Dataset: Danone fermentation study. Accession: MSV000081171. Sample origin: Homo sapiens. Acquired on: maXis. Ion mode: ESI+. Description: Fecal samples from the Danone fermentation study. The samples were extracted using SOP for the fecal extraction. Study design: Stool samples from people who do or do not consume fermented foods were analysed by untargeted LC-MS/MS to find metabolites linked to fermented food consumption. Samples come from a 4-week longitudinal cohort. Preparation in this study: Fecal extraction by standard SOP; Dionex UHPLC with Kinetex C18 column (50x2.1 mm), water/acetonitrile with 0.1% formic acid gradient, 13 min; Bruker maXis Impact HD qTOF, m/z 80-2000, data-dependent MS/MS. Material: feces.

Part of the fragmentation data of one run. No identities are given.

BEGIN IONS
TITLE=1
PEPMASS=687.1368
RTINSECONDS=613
87.0422 3
99.0779 4
117.0891 5
175.1298 3
186.1221 3
215.1442 3
233.1752 3
244.1627 3
247.8310 3
305.8722 3
325.2195 3
409.2672 3
447.3006 2
621.4230 2
679.4523 4
685.1560 3
685.4366 16
687.1379 100
END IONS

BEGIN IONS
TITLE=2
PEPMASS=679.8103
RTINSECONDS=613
99.0794 7
117.0897 9
186.1232 6
247.8311 7
337.1038 40
338.1096 7
365.1356 100
366.1376 14
380.2349 5
467.3111 7
505.3344 6
563.3832 6
676.7894 28
677.1194 27
677.4418 21
END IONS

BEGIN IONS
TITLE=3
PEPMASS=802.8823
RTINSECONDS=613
81.0302 11
87.0437 14
99.0795 8
101.0950 7
117.0891 7
145.0992 6
203.1311 6
287.1874 7
467.3120 9
783.5311 8
783.8768 11
784.5407 8
787.1968 7
787.8840 6
800.5521 19
800.8922 25
801.2287 21
802.8856 100
END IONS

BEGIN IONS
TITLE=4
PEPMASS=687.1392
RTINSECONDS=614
99.0778 3
117.0899 5
175.1332 2
186.1227 2
233.1746 2
247.8308 3
286.8607 2
305.8735 2
306.2057 3
447.2948 2
467.3083 2
621.4190 2
679.4656 4
684.4756 2
685.1520 6
685.4370 12
685.4824 7
687.1378 100
END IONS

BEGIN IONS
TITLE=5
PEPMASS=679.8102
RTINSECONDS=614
81.0308 5
117.0898 9
157.1180 4
233.1728 6
337.1045 45
338.1086 6
365.1357 100
366.1389 20
389.2525 5
505.3352 6
525.3478 4
563.3757 5
621.4218 5
676.7890 20
677.1261 22
677.4097 20
677.4530 20
677.7943 7
END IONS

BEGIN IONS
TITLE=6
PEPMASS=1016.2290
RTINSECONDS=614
87.0438 26
99.0786 13
115.0759 11
117.0911 12
175.1305 12
447.3011 14
505.3342 12
563.3864 17
679.4642 25
680.4698 12
737.5108 20
738.4994 16
853.5840 22
911.6378 17
969.6829 12
1013.2047 12
1014.2559 20
1016.2291 100
END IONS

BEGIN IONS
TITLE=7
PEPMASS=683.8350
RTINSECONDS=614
81.0283 50
87.0433 40
99.0796 47
117.0893 100
157.1209 41
186.1238 46
233.1741 44
247.8288 56
305.8740 43
366.1368 47
389.2501 50
438.2859 48
447.2909 64
467.3112 44
467.8172 44
505.3349 48
563.3749 62
621.4164 41
END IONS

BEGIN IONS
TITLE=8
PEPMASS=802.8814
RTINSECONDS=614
87.0449 22
115.0730 6
117.0884 6
200.1168 5
203.1284 6
325.2116 10
438.2764 5
525.3618 5
554.3766 6
783.5483 6
783.8704 14
784.2051 7
800.0476 5
800.5538 19
800.8929 23
801.0565 6
801.2343 18
802.8832 100
END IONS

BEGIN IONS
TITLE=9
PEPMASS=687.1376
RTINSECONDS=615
99.0799 3
117.0889 3
175.1335 2
186.1232 2
247.8306 2
267.1765 2
305.8730 2
325.2163 3
389.2526 2
438.2851 2
447.2961 2
467.3112 3
621.4149 2
679.4628 3
684.8071 2
685.1523 4
685.4393 13
687.1377 100
END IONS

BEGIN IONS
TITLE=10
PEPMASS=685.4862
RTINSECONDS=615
87.0419 50
117.0902 82
186.1227 61
215.1472 62
247.8278 44
267.1779 68
305.8732 46
325.2208 62
389.2546 52
409.2653 50
438.2880 69
447.2927 84
496.3348 39
505.3354 71
554.3739 54
621.4207 55
679.4597 100
680.4739 39
END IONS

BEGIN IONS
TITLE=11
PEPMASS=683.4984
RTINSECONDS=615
81.0294 64
117.0897 78
267.1768 59
325.2167 50
337.1042 42
365.1342 58
366.1374 92
380.2458 49
389.2524 51
409.2694 61
438.2892 79
447.2949 66
467.3081 44
496.8290 45
505.3353 46
621.4122 53
679.4599 100
680.4672 46
END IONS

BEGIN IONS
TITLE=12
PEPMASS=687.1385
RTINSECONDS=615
87.0420 2
99.0795 2
117.0902 3
157.1214 2
175.1308 2
186.1236 2
215.1475 2
233.1732 3
247.8297 3
267.1769 3
305.8712 2
389.2535 3
467.3120 2
679.4658 3
684.8051 2
685.1546 7
685.4374 33
687.1390 100
END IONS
